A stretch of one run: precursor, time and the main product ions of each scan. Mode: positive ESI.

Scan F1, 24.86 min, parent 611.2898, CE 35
195.0362 130
196.0926 85
236.1989 57
366.2280 91
367.1915 107
368.1734 70
369.2098 75
370.2752 67
397.2676 294
398.2743 606
399.3430 873
437.2352 67
438.2767 102
448.2847 174
449.2443 575
450.2179 999
579.2327 453
593.2662 68

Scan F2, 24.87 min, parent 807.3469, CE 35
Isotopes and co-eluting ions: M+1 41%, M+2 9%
613.1575 301
645.2582 150
652.1699 49
684.1977 60
757.1917 47
775.1576 999
789.1779 28

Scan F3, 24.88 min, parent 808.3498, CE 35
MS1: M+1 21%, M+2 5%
613.3462 80
614.3345 218
645.2269 26
646.1606 92
653.2791 48
685.2899 33
758.2957 42
776.1899 999
790.1340 29

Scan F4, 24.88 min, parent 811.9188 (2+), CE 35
666.2902 71
666.9370 79
680.1730 203
680.9481 359
723.5403 129
728.6192 48
737.1445 999
737.9702 194
789.0474 218
793.8767 57
794.7349 58
1066.4950 49
1067.4803 63
1164.4834 44
1165.4446 116
1166.4705 131
1222.4871 44
1223.5657 46

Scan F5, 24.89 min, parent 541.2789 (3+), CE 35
482.0742 22
491.3400 138
497.6998 39
509.6742 97
525.4477 47
582.9117 28
680.0119 38
736.5097 999
737.3598 22

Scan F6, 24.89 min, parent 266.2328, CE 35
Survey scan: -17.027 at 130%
119.0292 21
166.1283 171
167.1059 49
174.0686 29
201.9933 525
203.2180 21
222.1969 20
222.9050 26
237.9123 999
248.1306 26
249.0443 21
250.7538 21

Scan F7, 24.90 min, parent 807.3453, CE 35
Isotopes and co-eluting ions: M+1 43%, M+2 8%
490.0963 22
613.1826 324
645.2064 211
652.2533 52
684.1577 60
757.2263 91
775.2896 999
789.1742 50

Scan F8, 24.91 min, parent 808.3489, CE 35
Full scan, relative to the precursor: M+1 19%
613.2536 64
614.1971 268
645.0665 32
646.2079 146
653.2567 50
685.2505 37
757.7262 20
758.3622 54
776.1415 999
790.1310 63

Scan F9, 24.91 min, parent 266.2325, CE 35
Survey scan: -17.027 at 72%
119.0513 23
137.9151 53
166.0639 165
167.1001 106
174.1287 85
195.1573 28
201.9741 629
222.2101 57
223.0444 29
237.9636 999
239.0021 72
248.0959 73
249.1678 104
257.1589 29
257.8507 69

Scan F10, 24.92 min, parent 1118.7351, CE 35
357.2114 460
647.7341 539
722.2905 389
742.2163 410
870.2257 619
950.4768 480
955.3669 166
1005.4020 330
1010.4733 999
1074.9517 459
1082.5356 707
1086.5560 821

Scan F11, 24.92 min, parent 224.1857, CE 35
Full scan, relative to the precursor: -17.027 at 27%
178.1928 24
182.9760 224
196.1652 69
197.0189 25
207.1263 999
208.0445 170

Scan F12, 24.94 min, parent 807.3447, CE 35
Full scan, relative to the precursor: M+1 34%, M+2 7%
522.1931 30
595.2042 24
612.6074 30
613.2393 401
645.1282 488
652.3296 57
684.3304 67
739.1506 26
757.2775 135
775.1837 999
789.2522 109

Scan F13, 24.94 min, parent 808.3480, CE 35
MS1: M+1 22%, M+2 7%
523.1647 22
596.2438 27
613.1434 105
614.1617 390
628.2078 28
645.2278 104
646.2330 392
653.3259 35
685.2256 57
740.0605 23
758.1328 124
775.6111 125
776.2369 999
780.4219 23
790.2274 111

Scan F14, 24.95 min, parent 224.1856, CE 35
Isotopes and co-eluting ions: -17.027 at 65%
182.9616 86
207.0696 999
208.0373 87

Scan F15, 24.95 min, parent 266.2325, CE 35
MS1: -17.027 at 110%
166.1139 120
167.0254 36
174.0462 65
201.9678 506
202.9318 49
220.2010 23
222.1306 56
223.1124 58
238.0333 999
248.1525 73
249.1415 214

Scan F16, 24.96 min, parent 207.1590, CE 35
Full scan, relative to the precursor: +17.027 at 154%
101.0833 23
133.0807 512
145.1638 364
151.0783 999

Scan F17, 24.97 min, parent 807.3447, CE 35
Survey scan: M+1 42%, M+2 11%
490.1519 33
522.2946 64
595.3061 66
613.1336 636
627.1199 26
645.1783 999
652.2225 59
684.2616 63
739.2018 42
757.1802 184
775.1734 892
789.2625 96

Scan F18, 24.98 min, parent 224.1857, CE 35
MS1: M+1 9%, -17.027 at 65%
183.1079 35
196.9092 21
207.1698 999
208.1350 35

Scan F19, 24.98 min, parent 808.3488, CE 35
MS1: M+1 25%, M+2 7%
461.1981 32
523.2220 40
595.8884 62
596.5299 33
613.1664 157
614.1450 671
628.2144 53
645.3017 272
646.1842 999
653.1397 46
685.2940 77
696.2983 32
740.2723 53
758.2623 270
775.5992 203
776.2175 986
780.4247 72
790.1932 156

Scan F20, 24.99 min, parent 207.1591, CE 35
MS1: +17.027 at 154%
89.1186 218
133.0965 470
145.1146 301
151.0727 999

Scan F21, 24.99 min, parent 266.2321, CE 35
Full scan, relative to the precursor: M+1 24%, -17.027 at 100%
166.0987 133
167.1154 97
174.0893 121
195.2065 31
201.9983 532
203.1626 65
222.2209 27
223.0962 49
238.0037 999
238.9501 29
248.1617 90
257.7187 134

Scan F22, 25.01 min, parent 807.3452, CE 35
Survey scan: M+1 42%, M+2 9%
490.2531 34
492.1531 24
522.1998 56
595.3184 47
613.1779 510
627.3105 35
634.3577 20
645.1774 999
652.1067 32
684.2942 54
721.2153 21
739.1882 51
757.2440 219
775.2475 814
789.1162 146

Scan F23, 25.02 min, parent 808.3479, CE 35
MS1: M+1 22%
523.2648 44
596.3873 59
613.3196 141
614.2074 437
628.1953 42
645.4426 212
646.1971 779
653.3389 44
680.4841 40
684.4557 49
685.3433 56
722.5030 27
740.2744 54
758.2293 246
776.2275 999
780.3613 64
790.1249 219
791.3972 21

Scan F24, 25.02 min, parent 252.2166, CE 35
207.0941 999

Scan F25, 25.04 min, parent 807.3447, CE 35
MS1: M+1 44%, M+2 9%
448.1133 30
492.2658 23
522.2563 30
595.3199 61
613.1927 493
627.1019 46
645.0819 685
652.2027 60
666.1945 32
684.1284 89
695.2036 24
721.0539 35
731.2310 32
739.2135 96
757.1985 400
774.6285 54
775.3015 999
789.2307 264

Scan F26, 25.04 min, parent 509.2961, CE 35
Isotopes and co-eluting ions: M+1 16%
187.1311 20
225.2309 356
243.1017 493
261.0856 494
347.3119 30
411.1392 48
427.9703 21
428.9047 32
437.3009 39
447.1117 62
448.5438 26
449.8876 22
455.3885 23
472.9512 275
481.3853 26
490.4958 227
491.1100 999

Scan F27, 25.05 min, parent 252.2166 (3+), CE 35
207.1588 999

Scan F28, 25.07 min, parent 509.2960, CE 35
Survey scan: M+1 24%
207.2617 28
225.1602 507
243.1535 665
248.7180 51
261.0784 683
393.1475 62
411.4047 100
428.8187 60
446.4896 32
447.1548 116
454.6569 59
465.0192 30
472.9431 317
478.9909 42
481.4606 113
490.4144 206
491.0846 999
495.3460 32

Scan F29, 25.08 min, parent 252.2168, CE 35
207.1187 999

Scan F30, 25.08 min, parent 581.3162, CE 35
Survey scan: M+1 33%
279.2709 122
333.0817 62
368.2667 161
369.3500 82
381.2004 63
419.2258 77
420.1998 70
473.3657 80
501.4016 154
506.5381 71
527.1364 224
531.6453 103
544.7928 178
548.7769 72
552.5938 149
563.1169 999
569.8270 64
572.3088 144

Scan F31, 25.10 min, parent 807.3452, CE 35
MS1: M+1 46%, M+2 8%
608.2604 23
612.6713 35
613.2858 198
634.2513 59
645.1598 270
652.2870 123
666.1614 109
684.1893 109
695.2316 41
721.1498 68
731.3223 88
739.1712 106
753.1913 26
757.2342 753
761.1398 25
771.1820 41
775.2007 999
789.2115 588

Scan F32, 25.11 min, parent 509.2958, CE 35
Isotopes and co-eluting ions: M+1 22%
187.1392 28
225.1450 541
243.0749 462
249.2058 45
261.1481 566
265.1727 55
327.0079 29
350.4257 33
367.8163 29
410.9704 65
428.3577 51
429.1390 29
447.3512 35
455.1982 50
470.4701 31
473.0610 368
479.1590 40
491.0443 999

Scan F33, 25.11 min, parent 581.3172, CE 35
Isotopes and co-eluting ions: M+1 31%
195.1021 67
261.1949 78
333.2493 75
349.7599 122
368.3267 316
369.4056 329
436.2175 62
467.8126 67
478.9315 172
501.2275 140
527.0768 87
544.9683 414
545.6940 87
549.3236 112
551.8799 168
562.5130 431
563.2095 999
572.0828 315

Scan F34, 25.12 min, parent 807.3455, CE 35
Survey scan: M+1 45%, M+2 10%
613.1339 279
634.2742 60
636.3164 27
645.2377 323
652.0887 116
666.1606 74
684.1964 108
685.3261 22
695.1155 38
721.1305 75
731.3076 50
739.2429 107
753.2322 25
757.1732 746
771.3317 41
775.1573 999
789.1702 524

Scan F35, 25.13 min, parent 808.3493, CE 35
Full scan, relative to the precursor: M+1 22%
613.3508 97
614.3140 286
635.3339 56
645.3742 90
646.2950 292
653.1951 103
667.2249 69
685.2620 107
696.2607 61
722.3824 93
732.2571 69
740.3594 108
758.1700 999
772.2314 50
775.6376 271
776.3406 930
789.4797 74
790.2017 533

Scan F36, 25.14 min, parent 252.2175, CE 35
151.0609 21
182.2167 31
196.1275 23
207.0835 999
210.9957 25
234.0428 48
235.1206 51

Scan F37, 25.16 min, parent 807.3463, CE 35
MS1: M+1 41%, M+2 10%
490.1365 23
522.1416 27
608.3697 29
613.2592 424
634.3444 49
636.2849 21
645.1512 495
652.1655 114
666.1708 61
684.1365 114
695.2141 26
721.3369 38
731.1892 60
739.2372 82
757.1773 646
771.2305 45
775.1758 999
789.1509 461

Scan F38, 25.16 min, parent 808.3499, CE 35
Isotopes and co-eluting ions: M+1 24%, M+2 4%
613.2025 220
614.3117 330
635.3145 62
645.2787 265
646.2944 423
652.1608 60
653.1811 100
684.2432 72
685.3466 98
722.3034 52
732.3628 54
740.1974 112
757.2084 247
758.3011 636
775.1735 349
776.1812 999
789.3301 201
790.3168 388

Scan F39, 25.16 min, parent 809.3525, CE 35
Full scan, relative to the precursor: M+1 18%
613.3060 72
614.1901 180
615.2489 293
636.1840 48
645.1529 74
646.4225 274
647.2260 335
654.1501 54
686.1657 73
733.3183 45
741.1691 73
758.3823 229
759.2452 505
776.1125 232
777.2010 999
780.3714 59
790.3912 159
791.2078 408

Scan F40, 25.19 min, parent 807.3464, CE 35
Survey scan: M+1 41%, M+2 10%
490.1983 34
522.2576 43
595.1506 21
613.1497 569
634.2744 34
636.2859 21
645.1514 698
652.2398 68
666.2446 35
684.1891 87
695.1002 34
721.3365 33
731.3339 43
739.1145 85
757.2545 470
771.2052 25
775.1454 999
789.2428 360

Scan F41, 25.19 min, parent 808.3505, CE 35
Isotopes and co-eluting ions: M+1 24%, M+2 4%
613.1190 159
614.3150 543
645.1292 217
646.1406 665
652.2632 45
653.3255 81
667.3419 37
684.0844 41
685.1238 90
722.2866 47
732.3767 52
740.2473 104
757.1514 103
758.1988 611
775.4014 315
776.2885 999
789.3218 68
790.1213 301

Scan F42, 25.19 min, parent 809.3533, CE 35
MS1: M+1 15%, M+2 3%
492.2583 36
613.3601 133
614.2372 133
615.2242 413
635.5495 35
645.1898 58
646.2479 159
647.1737 438
654.2473 53
686.2702 96
723.1592 58
741.1819 88
758.5461 91
759.2130 401
777.0924 999
780.4918 90
790.4613 60
791.2368 315

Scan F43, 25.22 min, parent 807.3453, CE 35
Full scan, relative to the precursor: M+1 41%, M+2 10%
460.1686 25
490.1860 41
492.1619 24
522.1134 32
595.1945 27
613.2119 761
645.1019 985
652.1561 90
666.2457 25
684.1122 105
695.2059 22
721.2077 27
731.1970 37
739.1808 111
757.2553 442
775.1864 999
789.2256 266

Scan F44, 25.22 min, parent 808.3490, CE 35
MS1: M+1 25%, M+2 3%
490.0734 41
523.0827 47
613.1635 339
614.1980 550
645.1551 480
646.1293 768
652.2026 50
653.3155 89
684.1017 58
685.1901 99
732.2036 39
740.2597 62
757.1414 142
758.1740 408
775.2148 390
776.2066 999
789.3955 114
790.2160 252

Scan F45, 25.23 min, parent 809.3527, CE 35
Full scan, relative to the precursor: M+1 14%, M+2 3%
613.2454 193
614.2930 296
615.1857 480
646.0932 257
647.1193 779
653.1710 62
685.3829 73
686.2114 120
697.3175 57
741.0706 90
759.2744 409
773.1313 67
775.5128 72
776.2585 187
777.2636 999
780.3539 102
790.6171 59
791.2926 248

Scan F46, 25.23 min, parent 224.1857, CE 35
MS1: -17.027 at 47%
183.1840 36
189.0258 28
206.0973 26
207.2251 999
208.2038 105

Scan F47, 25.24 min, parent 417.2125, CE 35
261.2547 378
273.1572 295
336.3363 586
344.2965 280
345.0822 623
346.8757 189
347.7908 280
348.9128 456
350.9224 180
355.0343 155
361.6688 259
371.2079 307
372.2728 388
388.2477 233
394.1073 240
398.3580 478
399.2138 999
408.4986 378

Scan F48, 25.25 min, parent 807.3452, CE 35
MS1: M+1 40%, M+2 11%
448.1710 24
460.1946 27
490.0562 40
492.2457 24
522.1934 61
595.1847 28
612.5410 21
613.2162 744
645.1450 967
652.2474 73
666.3216 24
684.1686 89
731.2406 27
739.2639 63
757.1147 394
771.2414 39
775.1942 999
789.2715 321

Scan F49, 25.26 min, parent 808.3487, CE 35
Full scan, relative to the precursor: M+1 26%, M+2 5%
522.2090 46
523.1781 39
596.1614 29
613.1684 152
614.3145 709
635.3312 31
645.1744 262
646.1718 895
652.1025 30
653.2182 98
684.1229 30
685.2974 108
732.2777 49
740.2575 72
758.2892 587
775.5491 63
776.2682 999
790.1177 312

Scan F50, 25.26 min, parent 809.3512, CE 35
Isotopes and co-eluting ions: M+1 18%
613.5455 216
614.3745 390
615.2599 486
645.1511 226
646.2089 571
647.1430 788
653.1968 109
681.3172 99
686.2125 129
735.3564 159
758.4318 369
759.3091 393
776.1972 814
777.3393 999
780.3870 502
781.5350 182
790.2601 257
791.2036 590

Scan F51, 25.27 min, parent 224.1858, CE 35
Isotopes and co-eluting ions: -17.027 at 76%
182.9737 136
207.1111 999
208.2068 179

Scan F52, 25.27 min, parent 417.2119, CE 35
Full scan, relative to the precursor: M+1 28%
175.0117 232
216.7901 158
254.9663 137
270.0031 277
271.0458 123
273.3056 544
326.8331 200
329.3722 149
336.2690 204
348.9721 340
356.7909 999
359.2332 139
364.0626 250
386.8547 191
389.9052 190
399.2746 939
401.2245 190
408.0634 461

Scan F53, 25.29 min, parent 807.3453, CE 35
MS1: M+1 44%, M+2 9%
299.2175 22
490.1823 35
492.1907 35
522.2779 34
613.1786 662
634.1284 26
636.1956 21
645.1979 716
652.1280 114
666.0939 27
684.2239 88
721.2451 38
731.2170 61
738.9952 40
757.2585 508
771.1534 57
775.1224 999
789.2715 426

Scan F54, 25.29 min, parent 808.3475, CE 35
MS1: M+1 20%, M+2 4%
493.1281 47
523.2197 47
595.1854 51
609.2849 34
613.1170 112
614.2476 462
635.1342 35
645.1759 60
646.1343 605
653.2751 69
685.2955 59
740.2316 110
758.2184 530
776.2241 999
780.3094 90
790.1299 424
791.0327 44
791.6346 75

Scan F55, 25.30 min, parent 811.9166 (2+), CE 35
666.1199 38
667.0346 86
679.8228 93
680.6609 491
681.5467 128
723.1258 127
724.2017 36
727.8060 37
736.7556 415
737.5236 999
788.9769 243
793.9337 59
802.7324 75
1067.3837 44
1164.5780 53
1165.5741 109
1166.4797 133
1223.5356 54

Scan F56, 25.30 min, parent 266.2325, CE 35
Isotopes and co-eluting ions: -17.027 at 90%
166.0747 129
167.0461 56
173.9734 109
188.0778 39
197.0868 32
202.1298 552
202.9048 28
219.9930 25
225.0206 54
237.9819 999
248.2959 58
249.2266 149
257.2816 485

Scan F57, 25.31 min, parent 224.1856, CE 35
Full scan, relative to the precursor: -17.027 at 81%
178.1611 36
182.9338 138
189.0878 37
193.0932 26
196.1464 26
197.0508 36
205.9184 28
207.0590 999
208.0893 177

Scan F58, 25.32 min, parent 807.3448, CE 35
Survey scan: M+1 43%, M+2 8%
460.3385 57
492.1796 62
613.1357 504
634.2970 46
645.1630 785
652.1700 76
666.2011 44
684.1738 71
695.1790 44
721.2532 59
725.2065 29
739.3769 68
753.0515 56
757.2780 580
761.3320 56
771.3163 88
775.2550 999
789.2252 685

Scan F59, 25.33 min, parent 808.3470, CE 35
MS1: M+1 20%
491.1469 87
583.6705 64
613.2447 59
614.2202 424
645.2159 245
646.2504 569
680.4656 109
685.3091 99
732.2458 64
740.2343 74
748.3727 132
754.3875 72
758.2184 610
772.2869 171
776.1865 999
780.3849 356
790.2014 854
791.5511 116

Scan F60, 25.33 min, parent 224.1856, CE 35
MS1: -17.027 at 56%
154.1852 34
161.0677 43
178.0434 35
183.0014 340
193.0552 37
196.0446 38
196.9671 70
206.0356 92
207.1077 999
208.0824 238
215.2173 50

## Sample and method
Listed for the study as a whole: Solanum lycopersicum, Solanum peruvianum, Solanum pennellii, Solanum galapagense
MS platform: LTQ-FT (Thermo Fisher Scientific)
This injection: organism: Solanum galapagense; cultivar: LA1408; tissue: fruit
Study: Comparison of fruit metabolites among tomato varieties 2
